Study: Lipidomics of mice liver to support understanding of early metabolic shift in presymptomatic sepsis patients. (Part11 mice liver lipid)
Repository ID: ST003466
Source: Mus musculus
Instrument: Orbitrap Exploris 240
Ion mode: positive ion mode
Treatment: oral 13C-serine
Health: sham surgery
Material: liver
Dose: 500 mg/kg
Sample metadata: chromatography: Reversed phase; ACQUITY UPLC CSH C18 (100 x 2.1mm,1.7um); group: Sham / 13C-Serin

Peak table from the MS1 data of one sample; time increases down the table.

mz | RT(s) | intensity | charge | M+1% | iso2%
241.215 | 32 | 5.4e5 | - | - | -
291.163 | 32 | 4.0e5 | - | - | -
221.170 | 33 | 9.6e5 | - | - | -
362.759 | 33 | 5.7e5 | - | - | -
441.332 | 33 | 4.1e5 | - | - | -
522.203 | 33 | 3.1e5 | - | - | -
276.158 | 33 | 2.5e5 | - | - | -
527.159 | 33 | 2.4e5 | - | - | -
265.196 | 33 | 2.2e5 | - | - | -
302.196 | 34 | 1.1e6 | 1 | 19 | -
346.222 | 34 | 8.3e5 | - | - | -
768.536 | 34 | 7.6e5 | 1 | 40 | -
256.850 | 34 | 4.0e5 | 3 | 58 | -
608.385 | 34 | 2.5e5 | - | - | -
344.228 | 34 | 1.3e6 | - | - | -
388.254 | 34 | 9.9e5 | 1 | 18 | -
432.280 | 34 | 6.6e5 | - | - | -
476.307 | 34 | 5.4e5 | - | - | -
520.333 | 34 | 4.7e5 | - | - | -
629.400 | 34 | 3.2e5 | - | - | -
564.359 | 34 | 3.1e5 | - | - | -
288.922 | 34 | 2.1e5 | - | - | -
239.149 | 35 | 1.8e6 | - | - | -
327.201 | 35 | 9.0e5 | - | - | -
227.450 | 38 | 2.5e6 | - | - | -
375.210 | 40 | 2.4e6 | - | - | -
367.269 | 40 | 1.4e6 | - | - | -
384.296 | 40 | 9.6e5 | - | - | -
344.207 | 40 | 2.6e6 | 1 | 14 | -
442.337 | 41 | 9.2e5 | - | - | -
228.196 | 41 | 1.8e6 | - | - | -
357.215 | 41 | 1.1e6 | - | - | -
250.178 | 41 | 7.2e5 | - | - | -
304.175 | 42 | 1.2e6 | - | - | -
267.001 | 43 | 2.5e6 | - | - | -
627.385 | 43 | 1.7e6 | - | - | -
514.297 | 44 | 1.7e6 | 1 | 29 | -
227.452 | 44 | 9.0e5 | - | - | -
219.095 | 44 | 7.9e5 | - | - | -
500.301 | 44 | 6.9e5 | - | - | -
299.121 | 45 | 2.1e6 | - | - | -
473.264 | 45 | 1.9e6 | - | - | -
483.249 | 45 | 1.4e6 | - | - | -
910.491 | 45 | 1.1e6 | - | - | -
388.394 | 45 | 1.1e6 | - | - | -
441.208 | 45 | 1.0e6 | - | - | -
277.107 | 45 | 9.3e5 | - | - | -
502.280 | 45 | 7.5e5 | - | - | -
325.026 | 45 | 1.8e6 | - | - | -
223.064 | 45 | 1.2e6 | - | - | -
227.448 | 45 | 8.0e5 | - | - | -
513.300 | 45 | 4.7e5 | - | - | -
214.918 | 45 | 4.6e5 | - | - | -
282.905 | 45 | 4.2e5 | - | - | -
487.269 | 45 | 3.5e5 | - | - | -
499.306 | 46 | 1.2e6 | - | - | -
516.296 | 46 | 6.1e5 | - | - | -
724.966 | 46 | 4.9e5 | 2 | 111 | -
483.647 | 47 | 3.8e5 | - | - | -
997.605 | 47 | 3.7e5 | - | - | -
429.227 | 48 | 2.9e5 | - | - | -
219.712 | 48 | 2.7e5 | - | - | -
455.785 | 49 | 4.4e5 | 2 | 38 | -
910.562 | 49 | 3.1e5 | 1 | 63 | -
219.187 | 49 | 2.2e5 | - | - | -
390.219 | 49 | 5.2e5 | 1 | 25 | -
288.290 | 49 | 2.4e5 | - | - | -
253.180 | 51 | 2.5e5 | - | - | -
273.185 | 51 | 2.4e5 | - | - | -
221.154 | 51 | 2.0e5 | - | - | -
245.111 | 52 | 2.1e6 | 1 | 14 | 5
470.290 | 52 | 1.3e6 | 1 | 28 | -
414.228 | 52 | 4.3e5 | - | - | -
442.259 | 52 | 2.0e5 | 1 | 37 | -
297.082 | 53 | 1.3e6 | - | - | -
337.075 | 53 | 9.2e5 | 1 | 24 | 16
640.393 | 53 | 7.9e5 | 2 | 64 | -
299.062 | 53 | 7.7e5 | 1 | 23 | 13
567.364 | 53 | 6.0e5 | 1 | 26 | -
225.043 | 53 | 5.3e5 | - | - | -
224.062 | 53 | 3.9e5 | - | - | -
225.060 | 53 | 3.7e5 | - | - | -
353.049 | 53 | 3.4e5 | 1 | 27 | 23
298.082 | 53 | 2.5e5 | - | - | -
422.224 | 53 | 2.3e5 | - | - | -
281.051 | 53 | 2.2e5 | - | - | -
566.324 | 53 | 2.2e5 | - | - | -
748.541 | 53 | 2.2e5 | 1 | 42 | -
506.267 | 53 | 1.2e6 | 1 | 31 | 28
433.178 | 53 | 9.6e5 | 1 | 24 | 31
266.150 | 53 | 8.6e5 | 1 | 14 | -
210.087 | 53 | 7.0e5 | 1 | 11 | -
478.236 | 53 | 4.0e5 | - | - | -
331.217 | 53 | 3.4e5 | - | - | -
704.516 | 53 | 2.4e5 | 1 | 33 | -
450.204 | 53 | 2.1e5 | - | - | -
660.489 | 54 | 2.9e5 | 1 | 40 | -
542.324 | 54 | 2.6e5 | - | - | -
478.322 | 54 | 2.1e5 | 1 | 40 | -
616.463 | 55 | 3.5e5 | 1 | 32 | 9
